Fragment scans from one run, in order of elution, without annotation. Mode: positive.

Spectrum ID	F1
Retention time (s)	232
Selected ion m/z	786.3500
m/e|Abund
338.085|6
359.928|6
367.053|13
416.865|5
440.930|8
463.866|9
485.989|4
501.020|5
504.052|3
516.146|5
528.084|6
528.489|3
529.117|18
568.834|6
644.053|4
683.242|17
713.052|6
715.115|8
718.177|5
744.180|10
749.851|28
751.128|17
754.772|6
767.081|26
767.978|100
768.190|12
768.978|24
769.998|28

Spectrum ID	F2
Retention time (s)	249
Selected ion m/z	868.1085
m/e|Abund
412.069|4
414.153|4
720.366|7
721.328|10
721.520|2
722.361|14
722.541|3
723.418|7
850.471|42
850.731|3
851.481|20
852.427|5
866.463|100

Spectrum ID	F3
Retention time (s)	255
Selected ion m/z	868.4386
m/e|Abund
398.085|2
412.170|2
414.088|7
415.023|3
459.772|2
513.991|3
576.268|3
576.461|3
577.116|2
585.959|2
630.866|3
682.153|2
704.294|3
721.358|5
722.387|28
723.289|14
723.521|2
724.291|4
849.353|4
850.072|4
850.441|100
850.611|24
850.968|5
851.495|61
852.518|15
866.489|49
868.427|21

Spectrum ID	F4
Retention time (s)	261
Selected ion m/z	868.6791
m/e|Abund
304.710|6
367.890|6
411.929|5
413.116|7
538.987|8
544.940|9
574.317|7
583.053|5
593.809|6
676.647|11
698.118|5
701.836|9
705.453|10
706.330|6
722.323|25
723.349|10
792.263|6
819.272|6
824.991|7
832.189|10
834.334|9
849.142|17
849.462|11
850.438|100
850.729|5
851.172|10
851.510|23
852.457|32

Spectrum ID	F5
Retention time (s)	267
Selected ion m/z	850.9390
m/e|Abund
378.147|5
379.160|2
396.130|24
397.132|13
559.333|3
704.437|100
705.376|90
705.574|8
706.385|27
707.373|6

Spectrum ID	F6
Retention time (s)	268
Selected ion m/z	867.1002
m/e|Abund
394.024|3
394.232|3
396.136|5
412.049|7
413.124|3
414.102|18
415.251|6
458.654|4
467.954|3
576.246|2
577.147|3
614.212|3
697.959|2
702.273|3
704.451|5
720.443|19
721.167|9
721.439|8
722.378|97
722.687|5
723.399|44
832.284|4
848.379|6
849.452|4
850.467|100
850.671|7
851.483|60
865.438|9

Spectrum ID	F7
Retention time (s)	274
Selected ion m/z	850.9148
m/e|Abund
332.956|7
354.931|7
357.959|18
396.073|40
444.272|6
470.849|8
475.025|10
485.961|7
494.022|7
495.203|12
497.046|6
559.897|6
565.051|6
577.098|12
596.089|6
599.952|10
616.866|7
650.959|7
685.084|9
704.401|100
705.261|50
705.460|34
706.299|18
707.401|11
717.148|10
759.365|7
819.460|11
834.216|21

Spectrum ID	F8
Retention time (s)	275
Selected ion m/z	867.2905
m/e|Abund
378.204|2
381.132|3
396.046|4
412.125|15
413.181|9
414.131|23
576.328|6
719.306|4
720.391|51
721.379|40
722.391|100
723.429|33
848.320|5
849.506|3
850.482|51
851.460|31
865.465|29

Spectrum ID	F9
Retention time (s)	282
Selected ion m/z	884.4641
m/e|Abund
368.237|32
381.997|14
396.152|65
397.193|31
412.104|67
415.202|19
430.106|48
704.386|50
704.805|17
705.299|25
705.460|16
706.375|22
720.325|24
721.302|20
722.306|24
724.349|13
725.334|11
738.345|45
739.470|31
740.340|16
852.465|23
853.481|16
865.058|23
865.437|22
866.417|100
867.401|67
867.534|20
882.453|26

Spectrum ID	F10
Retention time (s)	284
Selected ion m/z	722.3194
m/e|Abund
377.960|11
380.053|8
396.035|19
396.866|7
401.255|6
414.151|50
415.139|25
456.741|7
507.053|11
560.677|6
576.232|100
576.620|13
577.179|41
577.374|15
578.241|19
597.012|9
623.928|7
627.209|8
631.053|7
633.964|7
676.867|15
685.866|14
690.303|8
703.148|6
705.053|8
705.959|7
720.301|19
720.480|17

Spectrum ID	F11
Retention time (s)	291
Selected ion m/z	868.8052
m/e|Abund
380.095|3
396.037|5
398.117|3
414.169|12
415.135|4
426.250|2
632.149|2
706.416|3
722.057|2
722.401|28
723.420|14
724.342|14
725.468|3
849.335|4
850.501|100
850.819|5
851.499|62
852.472|18
866.520|4

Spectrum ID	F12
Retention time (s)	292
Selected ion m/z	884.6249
m/e|Abund
261.773|15
324.147|15
338.897|14
396.149|30
397.146|20
409.959|12
411.883|14
412.191|13
413.816|30
430.045|17
434.116|22
465.909|23
467.860|30
650.133|27
704.341|35
738.354|21
739.277|26
740.389|31
838.452|22
839.436|19
852.366|15
853.386|15
865.429|31
866.438|100
866.590|17
867.345|40
867.561|18
868.427|17

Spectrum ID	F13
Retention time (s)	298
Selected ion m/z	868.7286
m/e|Abund
380.175|8
381.131|4
382.210|2
383.232|3
398.184|69
399.159|31
399.327|5
560.284|4
561.328|2
615.241|3
706.445|100
706.891|3
707.397|59
708.408|23
709.412|6
722.420|87
722.641|6
723.383|52
723.697|6
724.396|15
765.772|2
849.193|4
850.425|27
850.579|6
851.494|13
852.470|3
866.536|16
866.757|2

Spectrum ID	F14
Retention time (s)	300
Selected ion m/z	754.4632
m/e|Abund
717.976|20
718.956|9
719.968|5
735.966|100
736.934|50
737.961|17

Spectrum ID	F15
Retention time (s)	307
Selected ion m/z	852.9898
m/e|Abund
398.161|31
399.190|8
400.094|2
427.176|3
706.419|100
707.404|59
707.614|6
708.377|19
708.707|4

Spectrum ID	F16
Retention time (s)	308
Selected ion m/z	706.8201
m/e|Abund
366.135|2
380.125|10
380.327|2
381.203|4
398.155|61
399.155|17
400.177|2
560.284|100
561.241|50
562.318|11

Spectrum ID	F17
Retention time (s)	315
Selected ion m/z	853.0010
m/e|Abund
380.142|4
398.118|26
399.165|9
560.196|3
561.323|2
705.301|4
706.393|100
706.686|6
707.382|66
707.717|2
708.411|28
709.339|4
850.580|16

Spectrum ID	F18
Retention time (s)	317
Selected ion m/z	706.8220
m/e|Abund
366.125|4
380.057|6
380.251|3
380.968|3
398.102|44
399.186|17
427.178|2
560.280|100
561.234|36
561.426|2
562.264|9
672.260|2
688.152|2
688.527|3
689.429|3
690.323|2
690.962|4

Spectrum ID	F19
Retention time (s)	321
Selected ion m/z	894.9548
m/e|Abund
375.103|6
380.116|10
398.122|53
399.150|19
688.506|8
706.363|70
706.666|7
707.413|56
708.417|22
734.401|18
735.490|30
736.430|8
748.472|66
749.434|48
750.409|16
751.433|6
764.482|11
765.476|12
795.229|6
834.490|100
835.493|70
836.523|20
858.254|6
859.590|6
875.280|7
876.292|12
877.263|7
878.416|15

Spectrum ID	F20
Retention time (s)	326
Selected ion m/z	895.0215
m/e|Abund
381.246|18
398.148|34
399.105|23
441.055|14
573.303|15
681.022|16
706.393|93
707.370|49
708.348|28
734.379|42
735.443|23
748.427|56
749.361|62
750.490|33
764.519|24
766.452|13
818.209|13
828.361|16
834.536|100
835.421|59
835.608|17
836.447|27
858.232|22
875.335|36
876.104|16
877.452|23
878.203|13
879.413|18

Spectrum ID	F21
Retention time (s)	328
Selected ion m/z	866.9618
m/e|Abund
380.136|6
382.163|3
396.115|3
398.179|3
412.175|3
414.166|2
706.475|4
707.443|3
720.402|6
721.469|4
722.453|17
723.368|5
723.552|3
780.383|4
794.395|2
808.511|3
822.481|6
836.446|73
836.658|3
837.426|28
849.578|3
850.506|100
851.466|50
851.648|5
852.523|4
864.471|4
865.439|2

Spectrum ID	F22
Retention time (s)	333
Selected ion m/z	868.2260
m/e|Abund
381.004|11
415.156|39
466.100|10
577.222|10
690.391|10
706.329|39
707.345|16
708.182|11
722.380|20
723.211|16
725.241|10
751.085|10
791.228|9
822.268|9
832.200|15
836.411|69
836.641|21
837.201|11
837.419|18
838.445|10
848.284|14
849.397|12
850.118|13
850.415|100
850.658|17
851.453|74
852.517|17
866.456|75

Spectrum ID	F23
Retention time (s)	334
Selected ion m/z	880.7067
m/e|Abund
430.928|23
600.991|24
664.960|23
734.343|89
734.483|24
735.331|87
735.605|24
736.537|51
789.180|72
790.031|27
790.710|40
791.240|26
793.272|24
801.374|24
804.257|41
819.457|50
833.289|50
836.434|31
844.137|24
845.213|29
848.156|27
850.116|34
861.283|65
862.174|100
862.355|39
862.904|31
863.287|50
864.099|34

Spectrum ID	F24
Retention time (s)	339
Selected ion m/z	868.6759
m/e|Abund
252.093|6
314.891|5
377.094|24
378.181|9
379.080|12
395.121|24
396.104|6
413.112|24
414.090|11
414.959|9
416.108|9
445.948|13
625.241|5
696.325|5
703.145|5
721.292|15
722.349|9
723.329|6
831.366|6
837.416|12
848.490|5
849.446|100
850.415|47
850.724|5
851.412|29
852.275|9
852.557|9
866.524|15

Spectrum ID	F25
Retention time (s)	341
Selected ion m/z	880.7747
m/e|Abund
426.206|28
478.930|21
547.100|16
564.092|18
684.866|19
697.133|28
706.451|31
723.076|23
734.433|48
735.262|16
777.179|24
789.254|100
790.449|25
791.151|79
798.897|21
802.261|19
817.240|17
843.227|22
844.514|17
848.647|19
850.365|18
861.257|48
862.142|36
862.508|33
863.208|82
863.527|52
863.753|17
864.125|20

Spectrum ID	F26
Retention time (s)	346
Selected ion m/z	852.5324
m/e|Abund
316.959|5
323.772|5
376.928|4
380.097|10
391.962|5
398.234|13
399.169|9
455.147|7
513.027|4
515.109|4
603.085|5
706.395|100
707.403|69
708.193|5
708.464|8
709.288|8
774.241|5
779.351|7
782.272|7
798.380|4
816.256|6
818.221|6
820.248|5
833.074|5
833.425|10
834.203|15
835.115|10
850.456|53

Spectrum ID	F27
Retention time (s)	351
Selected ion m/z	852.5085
m/e|Abund
374.053|4
375.016|3
377.985|4
381.190|3
391.116|3
398.087|12
399.184|5
516.843|3
530.944|6
545.054|3
561.297|4
601.836|4
656.085|4
675.378|6
706.398|46
707.091|4
707.411|31
707.594|5
708.118|3
708.434|14
731.088|3
764.152|4
815.276|4
819.775|3
834.225|7
835.235|3
850.338|4
852.515|100

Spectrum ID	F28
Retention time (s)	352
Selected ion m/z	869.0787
m/e|Abund
268.991|40
310.867|37
376.812|42
397.007|39
397.970|53
415.011|83
415.156|45
427.845|37
443.923|79
445.943|100
456.957|43
467.935|42
474.213|68
489.137|44
537.335|40
558.164|38
570.115|40
578.431|51
588.141|48
589.053|37
723.274|49
748.272|49
836.480|37
849.196|78
849.526|49
850.168|37
850.529|99
851.286|79

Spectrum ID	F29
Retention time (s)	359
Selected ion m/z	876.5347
m/e|Abund
390.903|2
403.023|3
431.797|2
471.783|2
553.982|19
554.916|5
558.082|4
558.950|5
560.143|4
609.070|3
622.012|100
622.974|22
626.061|9
627.042|4
657.116|3
742.085|3
790.241|3
857.492|6
858.363|8
859.841|2

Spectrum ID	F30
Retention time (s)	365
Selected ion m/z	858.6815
m/e|Abund
377.814|5
388.846|10
417.870|36
418.875|8
437.897|100
438.938|45
439.970|8
455.035|6
455.939|8
456.870|10
553.127|7
554.090|5
620.045|37
620.159|6
621.138|18
637.742|6
638.093|46
638.895|8
699.210|5
722.002|7
822.323|23
823.302|9
838.869|5
839.237|5
839.522|6
839.759|9
840.294|34
841.292|18

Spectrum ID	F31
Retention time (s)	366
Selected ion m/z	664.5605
m/e|Abund
510.022|3
511.009|3
525.941|5
526.936|42
527.958|16
528.971|7
549.955|3
565.009|4
567.029|4
577.068|31
578.019|13
578.982|6
593.057|2
594.080|2
595.074|100
596.050|64
597.038|19
597.998|2

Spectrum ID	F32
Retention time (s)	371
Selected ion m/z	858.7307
m/e|Abund
417.783|26
422.847|32
437.819|34
438.946|51
454.965|60
456.938|57
553.172|42
563.244|25
597.215|33
621.194|58
637.916|33
639.085|82
640.909|28
641.184|31
701.179|32
730.429|25
750.773|36
767.159|44
768.404|36
769.297|24
798.278|27
806.411|38
821.321|36
826.217|46
839.354|100
840.206|53
841.366|57
842.204|29

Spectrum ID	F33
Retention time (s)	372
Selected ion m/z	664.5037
m/e|Abund
187.178|16
227.022|17
253.053|29
261.990|19
287.998|14
335.834|15
400.834|16
408.866|16
419.835|19
423.680|13
449.959|20
455.803|23
471.991|19
526.854|70
527.971|14
542.053|19
577.055|27
587.147|20
595.029|100
596.080|59
597.021|49
598.077|42
599.022|23
607.235|31
617.210|14
628.960|13
645.003|45
647.062|42

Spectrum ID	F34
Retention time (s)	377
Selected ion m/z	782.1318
m/e|Abund
303.113|41
304.978|33
306.960|43
319.950|28
321.866|24
363.991|27
424.209|26
429.089|28
482.960|25
494.873|35
510.984|32
531.993|32
606.148|25
624.272|29
632.178|39
677.991|32
691.176|25
692.104|69
693.367|43
713.710|38
734.241|25
744.709|24
762.151|50
762.333|100
763.267|71
763.544|58
764.130|49
765.297|40

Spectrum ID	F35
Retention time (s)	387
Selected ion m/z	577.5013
m/e|Abund
202.835|8
286.865|6
317.022|6
423.053|6
431.115|7
439.991|3
441.035|100
442.005|34
447.115|6
461.990|12
476.178|5
500.937|2
504.147|13

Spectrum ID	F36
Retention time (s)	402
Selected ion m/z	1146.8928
m/e|Abund
349.939|2
351.952|6
367.924|17
368.888|2
386.930|2
435.946|22
437.022|5
532.010|5
540.024|3
541.080|4
598.217|8
599.234|6
600.106|100
601.080|38
602.076|5
663.119|3
722.120|5
790.195|3
872.986|2
874.807|2
1086.098|3
1086.478|3
1087.376|3

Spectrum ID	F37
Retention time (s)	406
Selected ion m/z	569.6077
m/e|Abund
353.011|14
509.136|100
510.138|33
511.147|5

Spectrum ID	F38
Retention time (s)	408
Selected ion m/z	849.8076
m/e|Abund
303.977|2
304.895|3
349.884|3
351.941|14
367.927|22
385.839|3
386.886|3
409.918|3
410.942|2
435.902|10
439.903|2
467.931|10
472.110|2
483.976|13
484.953|4
485.945|2
536.015|2
539.934|3
551.927|8
554.068|21
598.032|13
599.128|9
600.062|100
601.073|20
602.143|2
603.111|3
706.560|3
790.278|2

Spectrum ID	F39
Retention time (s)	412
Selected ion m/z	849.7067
m/e|Abund
328.895|13
330.084|13
363.906|14
369.011|23
452.147|14
478.928|17
497.076|14
516.335|13
540.015|31
553.936|17
554.118|17
598.013|33
600.051|100
600.808|19
600.993|22
702.190|14
706.363|96
716.397|20
723.178|16
811.627|14
813.588|13
814.328|20
814.709|15
830.358|41
831.181|39
831.365|29
832.257|44
833.368|25

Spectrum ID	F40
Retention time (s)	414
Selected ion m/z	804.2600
m/e|Abund
329.131|48
356.991|26
361.916|36
409.147|30
454.265|54
469.115|27
479.151|52
497.098|85
499.163|88
590.146|29
603.459|25
608.303|35
643.094|40
657.992|27
705.363|24
728.273|32
733.272|24
740.991|41
746.085|37
766.361|46
767.423|53
768.401|33
770.115|29
775.358|67
784.875|25
785.349|100
786.266|67
787.225|71

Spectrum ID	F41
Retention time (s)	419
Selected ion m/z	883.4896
m/e|Abund
293.073|6
329.088|6
375.099|6
392.980|14
411.061|16
423.042|13
425.066|7
429.102|100
430.152|28
447.050|8
460.046|6
549.117|6
591.219|43
592.383|6
616.070|8
661.116|7
719.363|6
737.422|17
738.257|10
757.368|7
829.337|5
846.285|6
863.397|6
864.282|11
865.137|12
865.394|7
866.399|15
867.417|20

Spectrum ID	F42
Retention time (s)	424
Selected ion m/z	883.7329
m/e|Abund
313.065|3
329.025|3
351.098|8
393.087|8
394.125|4
395.025|3
408.974|3
411.092|18
412.130|10
420.833|5
429.053|100
430.053|21
443.079|3
557.283|3
573.099|4
590.056|4
591.180|39
592.222|9
632.029|5
634.554|3
686.197|4
737.353|6
738.308|3
857.365|3
864.370|14
865.036|6
866.496|5
867.451|7

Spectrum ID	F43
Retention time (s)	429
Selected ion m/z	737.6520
m/e|Abund
224.865|11
320.959|11
343.866|8
348.022|8
351.928|7
352.214|10
363.803|10
380.984|16
393.042|8
410.985|36
412.145|10
429.085|100
430.157|40
432.991|14
456.140|9
464.960|7
548.055|10
591.214|100
592.122|13
592.308|8
593.328|10
673.459|11
677.270|8
702.291|12
710.272|16
718.123|11
719.274|13
719.407|7

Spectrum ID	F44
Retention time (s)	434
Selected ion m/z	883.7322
m/e|Abund
423.966|17
429.066|73
489.962|26
496.993|16
498.994|22
509.816|16
518.194|18
535.448|16
537.975|31
571.881|29
573.614|17
574.334|16
591.224|32
733.397|28
738.226|30
748.192|32
828.429|17
837.297|18
862.868|28
863.414|19
864.043|100
864.489|18
864.983|29
865.232|47
865.449|30
865.889|19
866.195|20
866.432|21

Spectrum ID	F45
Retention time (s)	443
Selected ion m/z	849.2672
m/e|Abund
349.912|7
350.940|7
368.969|15
387.035|6
496.008|6
515.205|4
519.057|6
666.399|5
683.178|5
684.107|100
685.140|48
686.135|18
701.046|6
702.079|12
703.094|13
703.587|8
704.091|10
705.077|6
706.364|5
794.147|5
811.406|6
813.231|9
829.285|11
829.599|8
829.989|6
830.400|24
831.275|13
832.419|7

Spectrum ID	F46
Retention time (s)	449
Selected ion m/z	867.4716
m/e|Abund
266.991|36
283.147|22
292.209|27
378.991|24
395.127|36
413.218|33
440.992|21
462.105|30
537.900|24
546.120|29
555.553|21
557.026|27
573.430|32
576.334|21
720.116|21
721.035|33
737.178|21
747.428|24
773.303|23
824.330|26
830.234|21
832.330|55
833.338|31
848.440|32
849.330|55
849.603|37
850.562|24
851.576|100

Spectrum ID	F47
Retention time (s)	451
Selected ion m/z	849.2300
m/e|Abund
350.912|25
463.048|46
488.899|25
508.147|22
515.053|21
520.125|23
527.177|56
528.938|25
536.130|29
582.305|21
599.423|23
610.057|26
615.085|22
633.303|23
646.142|37
699.053|29
703.164|20
705.185|42
761.363|66
778.200|20
802.434|40
804.313|21
814.353|27
829.295|43
829.983|20
830.262|100
831.379|28
832.197|46

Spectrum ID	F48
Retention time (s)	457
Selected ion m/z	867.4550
m/e|Abund
267.022|17
402.022|19
414.052|17
446.991|16
483.126|29
497.020|17
499.117|20
503.116|19
546.967|20
552.039|23
553.035|28
569.303|18
574.085|22
601.241|21
703.301|21
766.089|21
770.335|18
782.334|17
794.804|19
808.415|17
815.498|17
819.555|18
823.022|22
848.233|49
848.868|20
849.195|17
849.506|44
850.290|100

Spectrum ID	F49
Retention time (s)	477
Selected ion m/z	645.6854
m/e|Abund
326.741|2
353.004|15
354.020|3
509.135|100
510.176|34
511.132|4
543.928|2
627.381|3

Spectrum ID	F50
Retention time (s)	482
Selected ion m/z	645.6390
m/e|Abund
238.960|9
250.960|15
277.054|16
290.272|9
318.185|15
352.397|6
353.052|20
373.085|19
408.990|3
438.800|12
480.835|15
493.116|8
508.145|3
509.126|100
510.120|27
511.095|16
532.241|7
575.142|2
610.241|8
625.168|4
626.178|12
626.371|10
627.585|9
633.426|3

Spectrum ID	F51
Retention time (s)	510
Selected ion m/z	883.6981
m/e|Abund
340.991|13
341.911|4
366.970|22
367.899|11
384.871|5
512.977|42
513.907|5
539.050|100
540.075|21
541.023|6
565.077|28
590.179|6
606.266|4
685.224|29
686.128|9
687.237|4
711.209|72
712.148|35
713.201|6
736.116|5
737.283|13
738.231|4
738.511|10
776.178|6
864.247|4
865.088|7
865.487|14
866.239|5

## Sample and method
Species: Fungi
Acquired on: amaZon X
Preparation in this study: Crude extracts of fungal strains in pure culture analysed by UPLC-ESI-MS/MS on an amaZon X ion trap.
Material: crude extract of pure fungal culture
Method: UPLC-ESI-MS/MS, amaZon X
Setting: root endosphere isolate
Data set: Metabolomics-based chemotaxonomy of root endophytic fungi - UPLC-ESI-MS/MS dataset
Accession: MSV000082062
